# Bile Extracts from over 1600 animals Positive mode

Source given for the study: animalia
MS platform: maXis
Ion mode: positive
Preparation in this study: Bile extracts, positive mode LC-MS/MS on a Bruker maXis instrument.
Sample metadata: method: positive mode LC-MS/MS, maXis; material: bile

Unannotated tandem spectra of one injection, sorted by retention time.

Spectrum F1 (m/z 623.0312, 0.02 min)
- over 20%: 393.972, 475.997, 477.990, 540.006, 558.018, 623.032
- 5 to 20%: 287.950, 289.943, 290.928, 331.957, 351.964, 353.955, 413.977, 415.972, 455.989, 457.982, 478.986, 541.010

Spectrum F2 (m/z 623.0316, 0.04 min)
- over 20%: 393.970, 455.989, 475.993, 477.987, 540.005, 558.016, 623.030
- 5 to 20%: 289.943, 331.952, 351.962, 353.952, 373.966, 413.978, 415.974, 457.983, 541.013
- up to 5%: 290.928, 329.954

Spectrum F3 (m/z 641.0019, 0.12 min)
- over 20%: 602.026, 603.035

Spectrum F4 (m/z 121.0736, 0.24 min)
- over 20%: 95.067, 96.075, 97.082, 107.067, 109.080
- 5 to 20%: 98.089, 107.047, 110.082
- up to 5%: 96.035, 99.040, 108.038, 109.040

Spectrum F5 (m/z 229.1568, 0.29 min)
- over 20%: 142.091, 229.156
- 5 to 20%: 114.065, 124.081
- up to 5%: 96.090, 100.051, 110.065, 110.079, 114.004, 114.098, 115.070, 126.093, 142.055, 143.096, 155.072, 170.090, 172.956, 190.968

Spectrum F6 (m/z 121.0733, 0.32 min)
- over 20%: 97.077, 109.081
- 5 to 20%: 95.066, 96.061, 96.078, 103.053, 106.026, 110.084, 121.071

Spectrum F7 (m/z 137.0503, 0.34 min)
- over 20%: 110.040, 119.041, 137.049
- 5 to 20%: 103.061, 111.043, 120.045, 121.071
- up to 5%: 107.012, 109.070, 119.016

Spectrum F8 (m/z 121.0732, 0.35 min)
- over 20%: 95.068, 96.076, 97.082, 107.066, 109.083

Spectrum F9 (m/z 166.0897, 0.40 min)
- over 20%: 103.060, 120.085
- 5 to 20%: 104.064
- up to 5%: 95.055, 107.055, 108.065, 118.063, 119.055, 119.084, 121.086, 144.000

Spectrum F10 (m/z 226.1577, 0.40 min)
- over 20%: 142.093
- 5 to 20%: 95.048, 110.067, 114.044, 114.064, 114.102, 125.076, 138.136, 140.094, 142.058, 150.064, 154.074, 170.085, 209.133
- up to 5%: 145.033, 152.082, 160.093

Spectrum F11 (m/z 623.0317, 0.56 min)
- over 20%: 393.972, 413.978, 455.986, 475.991, 477.988, 540.005, 558.015, 623.030
- 5 to 20%: 287.943, 289.946, 291.940, 331.953, 333.952, 351.962, 373.964, 415.971, 457.986, 541.007

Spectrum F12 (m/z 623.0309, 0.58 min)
- over 20%: 393.970, 455.986, 475.992, 477.988, 540.006, 558.015, 623.031
- 5 to 20%: 289.946, 291.939, 331.953, 333.950, 351.960, 353.954, 413.977, 415.972, 457.985, 478.989, 541.005

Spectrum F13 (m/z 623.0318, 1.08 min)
- over 20%: 393.972, 455.987, 475.995, 477.989, 540.006, 558.020, 623.033
- 5 to 20%: 289.944, 290.933, 331.954, 351.961, 353.956, 413.977, 415.973, 457.986, 541.009
- up to 5%: 274.933, 287.948

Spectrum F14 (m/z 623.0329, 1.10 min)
- over 20%: 393.970, 455.990, 475.993, 477.990, 540.007, 558.018, 623.032
- 5 to 20%: 269.939, 289.944, 331.954, 351.958, 373.966, 413.978, 415.973, 457.984, 478.987, 541.010, 559.016

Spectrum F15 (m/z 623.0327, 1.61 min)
- over 20%: 393.972, 475.993, 477.990, 540.005, 558.016, 623.033
- 5 to 20%: 269.938, 287.947, 289.944, 331.954, 351.957, 413.975, 415.972, 455.988, 457.984, 541.007
- up to 5%: 291.943, 329.958

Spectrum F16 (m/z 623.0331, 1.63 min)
- over 20%: 393.972, 455.987, 475.995, 477.991, 540.006, 558.018, 623.033
- 5 to 20%: 269.936, 289.943, 331.953, 351.960, 353.954, 413.974, 415.973, 457.981, 541.009
- up to 5%: 287.946, 395.966

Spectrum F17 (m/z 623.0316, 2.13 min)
- over 20%: 393.969, 455.986, 475.994, 477.990, 540.007, 558.019, 623.033
- 5 to 20%: 289.944, 290.928, 329.959, 331.955, 333.953, 351.959, 353.954, 413.979, 415.973, 457.984, 541.014

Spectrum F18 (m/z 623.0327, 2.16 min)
- over 20%: 475.994, 477.990, 540.006, 558.018, 623.032
- 5 to 20%: 289.948, 290.926, 291.943, 331.955, 351.960, 353.959, 393.970, 413.977, 415.972, 455.988, 457.979, 478.996, 541.005

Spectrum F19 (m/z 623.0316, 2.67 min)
- over 20%: 393.969, 455.987, 475.995, 477.988, 540.006, 558.018, 623.033
- 5 to 20%: 269.941, 289.944, 331.955, 351.962, 352.945, 353.955, 373.963, 413.975, 415.976, 457.984, 541.008

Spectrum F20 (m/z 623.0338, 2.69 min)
- over 20%: 393.970, 455.987, 475.995, 477.991, 540.005, 558.017, 623.032
- 5 to 20%: 287.951, 289.944, 290.928, 291.939, 331.954, 351.961, 413.977, 415.973, 457.984, 478.975, 541.008

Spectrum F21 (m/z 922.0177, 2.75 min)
- over 20%: 301.074, 922.014
- 5 to 20%: 394.177, 677.935, 789.997, 811.375

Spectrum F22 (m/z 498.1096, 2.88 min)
- over 20%: 197.085
- 5 to 20%: 196.071, 197.131, 198.092, 220.019, 250.109, 277.041, 278.035
- up to 5%: 103.053, 119.057, 148.003, 182.068, 187.091, 211.069, 217.093, 234.070, 294.142, 403.209

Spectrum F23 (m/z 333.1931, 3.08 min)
- over 20%: 131.054, 172.111, 246.117
- 5 to 20%: 126.077, 132.057, 132.091, 183.074, 198.134, 202.103, 202.123, 203.149, 227.120, 229.123, 245.134, 247.113, 333.189
- up to 5%: 103.060, 104.066

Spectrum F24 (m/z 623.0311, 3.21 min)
- over 20%: 393.969, 455.987, 477.989, 540.005, 558.020, 623.033
- 5 to 20%: 269.941, 287.953, 289.942, 331.953, 351.959, 373.965, 413.979, 415.970, 457.981, 475.996, 541.009
- up to 5%: 478.982

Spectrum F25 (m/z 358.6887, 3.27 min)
- over 20%: 124.092, 126.027, 224.105
- 5 to 20%: 109.083, 127.019, 136.114, 147.087, 167.032, 170.089, 192.104, 197.144, 209.144, 218.124, 225.105, 287.169, 293.196, 296.186, 347.202

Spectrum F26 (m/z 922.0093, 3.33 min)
- over 20%: 922.023
- 5 to 20%: 136.032, 301.144, 302.178

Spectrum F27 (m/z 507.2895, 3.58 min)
- over 20%: 382.273, 507.288
- 5 to 20%: 364.264, 383.276, 489.275
- up to 5%: 120.090, 126.025, 148.126, 183.125, 186.126, 195.121, 197.138, 210.140, 227.153, 365.272, 381.286, 384.291, 490.274

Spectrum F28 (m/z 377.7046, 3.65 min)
- over 20%: 126.026
- 5 to 20%: 105.082, 108.014, 110.081, 124.091, 143.056, 173.109, 189.130, 259.100, 268.162, 286.182, 288.187, 297.176, 306.213, 316.132, 330.664, 372.724

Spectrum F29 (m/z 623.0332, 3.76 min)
- over 20%: 393.972, 455.989, 475.992, 477.989, 540.007, 558.017, 623.032
- 5 to 20%: 287.946, 289.943, 290.931, 331.954, 351.959, 353.956, 413.977, 415.975, 457.987, 478.985, 541.008

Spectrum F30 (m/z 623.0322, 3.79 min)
- over 20%: 393.971, 475.990, 477.989, 540.005, 558.016, 623.031
- 5 to 20%: 287.945, 289.947, 331.956, 351.961, 353.956, 413.978, 415.971, 455.987, 457.983, 541.010
- up to 5%: 269.936, 478.986

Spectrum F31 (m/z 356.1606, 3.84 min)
- over 20%: 105.041, 189.104
- 5 to 20%: 124.041, 190.106
- up to 5%: 105.005, 106.040, 123.063, 124.019, 125.048, 126.023, 160.129, 174.144, 188.130, 208.064, 218.140, 229.156, 235.125, 276.078

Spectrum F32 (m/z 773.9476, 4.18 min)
- over 20%: 462.266, 463.270, 480.276, 498.287
- 5 to 20%: 337.252, 464.267, 481.279, 499.291, 516.298
- up to 5%: 126.026, 208.066, 227.146, 319.240, 338.256, 465.269, 482.279, 500.291, 517.302

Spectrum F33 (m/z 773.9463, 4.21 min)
- over 20%: 462.266, 463.269, 480.276, 498.287
- 5 to 20%: 337.252, 464.268, 481.280, 499.291, 516.298
- up to 5%: 126.027, 227.144, 319.241, 338.255, 465.268, 482.279, 500.287, 517.301, 518.297

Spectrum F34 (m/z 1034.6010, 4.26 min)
- over 20%: 462.266, 463.270, 480.277, 498.287
- 5 to 20%: 337.252, 464.267, 481.279, 482.278, 499.290, 516.297, 1031.595
- up to 5%: 319.243, 338.255, 465.270, 500.287, 517.301, 518.298, 1032.597

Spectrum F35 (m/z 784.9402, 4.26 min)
- over 20%: 462.266, 463.269, 480.277, 498.286, 520.275, 538.280, 539.282
- 5 to 20%: 337.252, 395.252, 413.264, 464.267, 481.280, 499.290, 502.260, 516.289, 521.275, 540.285
- up to 5%: 338.257

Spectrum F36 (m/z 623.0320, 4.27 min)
- over 20%: 393.970, 455.989, 475.992, 477.987, 540.006, 558.018, 623.032
- 5 to 20%: 289.944, 331.955, 351.959, 353.953, 373.961, 413.978, 415.970, 457.987, 478.988, 541.012
- up to 5%: 395.969

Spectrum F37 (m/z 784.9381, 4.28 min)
- over 20%: 462.266, 463.270, 480.275, 498.287, 520.268, 538.280, 539.279
- 5 to 20%: 337.252, 395.260, 413.267, 464.264, 481.281, 499.294, 502.255, 516.299, 521.272, 540.285
- up to 5%: 484.245

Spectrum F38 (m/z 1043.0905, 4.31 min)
- over 20%: 462.265, 480.279, 498.288, 516.299, 538.280, 539.284, 1031.594
- 5 to 20%: 337.253, 463.268, 481.280, 499.292, 500.291, 517.300, 520.271, 540.285, 1032.602, 1033.596
- up to 5%: 482.267

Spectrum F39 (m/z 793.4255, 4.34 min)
- over 20%: 337.252, 462.266, 463.265, 480.272, 538.280, 539.282, 560.262
- 5 to 20%: 319.237, 413.264, 463.214, 464.261, 481.270, 498.289, 500.220, 502.266, 520.272, 554.241, 561.261

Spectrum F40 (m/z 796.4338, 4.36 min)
- over 20%: 462.266, 463.266, 480.266, 520.277, 538.283, 539.285, 560.265
- 5 to 20%: 337.253, 464.274, 481.283, 498.273, 499.291, 500.216, 502.258, 517.262, 522.256, 540.285, 561.271

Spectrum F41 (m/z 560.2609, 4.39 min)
- over 20%: 560.261
- 5 to 20%: 554.248
- up to 5%: 199.153, 223.149, 242.007, 277.136, 321.273, 337.254, 338.260, 465.278, 506.226, 508.231, 522.202, 522.236, 524.240, 526.252, 557.252, 558.240

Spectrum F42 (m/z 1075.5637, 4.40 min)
- over 20%: 462.268, 480.276, 498.285, 516.302, 538.283, 539.284, 560.266, 561.269, 1075.571
- 5 to 20%: 463.255, 481.288, 517.298, 518.288, 538.200, 538.233, 540.286, 560.179, 1055.584

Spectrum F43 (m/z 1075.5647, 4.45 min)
- over 20%: 462.269, 538.276, 560.264, 561.268
- 5 to 20%: 395.259, 463.271, 480.269, 481.309, 498.283, 520.245, 520.273, 521.260, 539.277, 542.257, 559.232, 560.184, 562.259, 1058.074

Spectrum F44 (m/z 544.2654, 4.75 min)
- over 20%: 544.266
- up to 5%: 123.056, 125.106, 140.072, 148.010, 161.086, 282.301, 375.186, 413.287, 524.246, 542.265

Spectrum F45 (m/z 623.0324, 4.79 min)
- over 20%: 393.972, 455.987, 475.995, 477.991, 540.005, 558.018, 623.035
- 5 to 20%: 125.996, 269.943, 289.941, 290.928, 331.954, 351.958, 391.976, 413.976, 415.974, 457.985, 541.009

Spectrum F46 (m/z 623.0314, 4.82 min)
- over 20%: 393.972, 475.994, 477.989, 540.005, 558.015, 623.030
- 5 to 20%: 287.951, 289.940, 291.943, 329.961, 331.957, 351.960, 413.975, 415.973, 455.990, 457.987, 478.987, 541.011

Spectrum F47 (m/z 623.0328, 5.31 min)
- over 20%: 393.973, 475.995, 477.987, 540.007, 558.016, 623.033
- 5 to 20%: 269.940, 289.945, 331.953, 351.964, 353.952, 395.968, 413.974, 415.972, 455.984, 457.982, 541.006, 559.015

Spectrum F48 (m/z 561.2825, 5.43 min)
- over 20%: 142.943, 561.277
- 5 to 20%: 148.008, 441.331, 528.295
- up to 5%: 109.107, 162.022, 165.066, 223.010, 313.988, 396.264, 482.004

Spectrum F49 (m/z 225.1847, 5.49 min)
- over 20%: 98.041, 113.065, 126.072, 140.087
- 5 to 20%: 98.079, 99.026, 99.044, 114.070, 140.122, 141.091, 151.113, 182.191, 196.147, 207.044, 210.226, 219.053

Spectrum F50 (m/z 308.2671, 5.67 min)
- over 20%: 139.078, 308.269
- 5 to 20%: 126.072, 226.253, 238.252
- up to 5%: 112.082, 140.085, 153.092, 236.241, 239.247, 280.270, 281.275

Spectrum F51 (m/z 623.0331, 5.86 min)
- over 20%: 393.969, 475.994, 477.990, 540.007, 558.019, 623.030
- 5 to 20%: 289.941, 292.924, 331.947, 333.948, 351.954, 353.954, 413.975, 415.965, 455.982, 457.988, 478.982, 541.005

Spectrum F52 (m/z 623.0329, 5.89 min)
- over 20%: 393.971, 477.992, 540.007, 558.016, 623.031
- 5 to 20%: 289.945, 309.950, 329.950, 331.954, 351.960, 395.973, 413.973, 415.977, 455.985, 457.977, 475.995, 478.987, 541.011

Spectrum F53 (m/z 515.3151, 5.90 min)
- over 20%: 104.113, 146.985, 459.248
- 5 to 20%: 313.272, 460.258
- up to 5%: 109.105, 164.995, 184.074, 206.061, 209.138, 227.185, 229.195, 314.281, 338.242, 375.145, 460.234, 462.269, 513.368

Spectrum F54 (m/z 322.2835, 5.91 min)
- over 20%: 322.285
- 5 to 20%: 126.069, 139.078, 252.273
- up to 5%: 124.052, 126.052, 139.016, 219.194, 222.161, 240.258, 240.279, 280.265, 294.288

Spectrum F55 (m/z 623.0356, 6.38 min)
- over 20%: 393.967, 475.990, 477.987, 540.008, 558.014, 623.030
- 5 to 20%: 204.978, 287.952, 289.946, 329.956, 331.955, 351.966, 413.978, 415.974, 455.988, 457.979, 541.010
- up to 5%: 395.974

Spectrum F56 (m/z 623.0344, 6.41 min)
- over 20%: 393.970, 475.993, 477.992, 540.006, 558.019, 623.032
- 5 to 20%: 125.996, 289.939, 331.955, 351.958, 353.956, 395.975, 413.978, 415.972, 455.986, 457.980, 478.982, 541.003

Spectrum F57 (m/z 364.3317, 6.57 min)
- over 20%: 364.330
- 5 to 20%: 126.071, 139.078
- up to 5%: 96.097, 112.080, 140.089, 143.085, 170.964, 208.095, 218.151, 223.031, 280.284, 292.315, 294.317, 295.309, 336.331, 337.350, 362.288

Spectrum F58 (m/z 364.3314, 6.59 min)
- over 20%: 364.331
- 5 to 20%: 126.072, 139.079
- up to 5%: 124.057, 127.072, 138.070, 140.087, 153.092, 292.300, 294.318, 295.321, 336.331, 337.344, 346.327, 362.320

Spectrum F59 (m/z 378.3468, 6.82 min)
- over 20%: 139.078, 378.345
- 5 to 20%: 126.074, 140.087, 175.119, 376.320
- up to 5%: 95.085, 140.071, 334.278

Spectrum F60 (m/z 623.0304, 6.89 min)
- over 20%: 393.976, 455.985, 475.994, 477.989, 540.006, 558.018, 623.035
- 5 to 20%: 184.079, 289.939, 290.932, 311.942, 331.955, 351.963, 393.936, 413.946, 413.980, 415.963, 541.005

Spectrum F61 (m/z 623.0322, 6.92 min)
- over 20%: 393.970, 455.986, 475.992, 477.989, 540.008, 558.020, 623.029
- 5 to 20%: 269.943, 289.945, 329.961, 331.956, 351.957, 395.959, 413.978, 415.974, 457.987, 478.976, 541.010

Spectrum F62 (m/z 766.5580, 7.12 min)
- over 20%: 184.076
- 5 to 20%: 185.079, 186.079, 187.016, 339.284, 625.517
- up to 5%: 105.078, 107.054, 109.109, 125.009, 188.026, 308.295, 339.265, 373.204, 432.068, 627.527, 707.464, 709.506

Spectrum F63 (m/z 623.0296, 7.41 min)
- over 20%: 393.967, 455.984, 475.996, 477.986, 540.003, 558.017, 623.031
- 5 to 20%: 289.943, 290.925, 329.957, 331.950, 351.966, 373.963, 395.970, 413.977, 415.968, 455.928, 541.007

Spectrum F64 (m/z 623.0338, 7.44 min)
- over 20%: 393.973, 455.984, 475.993, 477.986, 540.006, 558.021, 623.031
- 5 to 20%: 287.950, 289.948, 329.958, 331.946, 351.967, 352.949, 413.979, 415.975, 457.983, 478.989, 541.003

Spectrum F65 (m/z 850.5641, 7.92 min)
- over 20%: 184.076
- 5 to 20%: 146.982, 185.085, 599.492, 782.548
- up to 5%: 125.002, 252.862, 260.001, 310.910, 418.361, 482.243, 499.861, 602.512, 671.514, 723.491, 724.499, 737.509, 783.593

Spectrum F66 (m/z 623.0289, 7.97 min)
- over 20%: 351.959, 393.971, 455.986, 475.996, 477.987, 540.007, 558.018, 623.029
- 5 to 20%: 289.944, 290.931, 329.954, 331.946, 413.978, 415.970, 455.950, 478.991, 539.927, 541.013

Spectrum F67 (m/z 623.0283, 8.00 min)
- over 20%: 393.965, 455.985, 475.977, 477.989, 540.004, 558.018, 623.036
- 5 to 20%: 289.941, 309.958, 331.953, 333.946, 351.963, 352.946, 353.944, 413.975, 415.972, 457.986, 541.007

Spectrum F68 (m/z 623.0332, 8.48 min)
- over 20%: 393.969, 415.972, 455.995, 477.992, 540.006, 558.015, 623.035
- 5 to 20%: 289.944, 331.954, 351.961, 391.984, 413.975, 457.980, 475.992, 477.941, 478.978, 541.010, 557.951

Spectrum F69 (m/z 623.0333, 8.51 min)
- over 20%: 393.977, 455.981, 475.985, 477.986, 540.004, 558.010, 623.030
- 5 to 20%: 289.949, 290.930, 331.955, 351.959, 353.949, 395.958, 413.978, 415.975, 416.962, 494.007, 541.018

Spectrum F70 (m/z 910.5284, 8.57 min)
- over 20%: 305.979
- 5 to 20%: 146.984, 226.955, 252.275, 264.268, 283.021, 289.982, 303.990, 306.933, 306.980, 307.982, 605.529, 628.535, 751.521, 810.581, 811.609, 907.541, 908.489

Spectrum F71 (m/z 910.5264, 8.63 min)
- over 20%: 305.982, 306.984
- 5 to 20%: 200.956, 226.955, 246.913, 264.250, 264.268, 303.992, 307.980, 308.307, 796.595, 811.607
- up to 5%: 135.120, 605.560, 628.515, 751.523, 752.538, 811.550

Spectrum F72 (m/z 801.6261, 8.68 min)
- over 20%: 146.987, 184.076
- 5 to 20%: 185.079, 621.493, 622.483, 745.480
- up to 5%: 125.006, 226.948, 313.272, 467.257, 599.464, 599.505, 606.536, 621.444, 622.437, 627.535, 746.477, 751.518

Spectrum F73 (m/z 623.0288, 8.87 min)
- over 20%: 415.969, 455.982, 475.990, 477.988, 540.007, 558.016, 623.030
- 5 to 20%: 204.977, 216.932, 226.944, 331.953, 340.358, 391.963, 393.966, 411.993, 413.974, 457.985, 541.010

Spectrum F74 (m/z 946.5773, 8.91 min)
- over 20%: 146.985, 627.536, 751.532, 752.526, 810.607, 811.586, 812.507
- 5 to 20%: 200.956, 226.956, 244.984, 336.926, 605.539, 606.517, 627.487, 628.534, 752.595, 753.530, 812.612
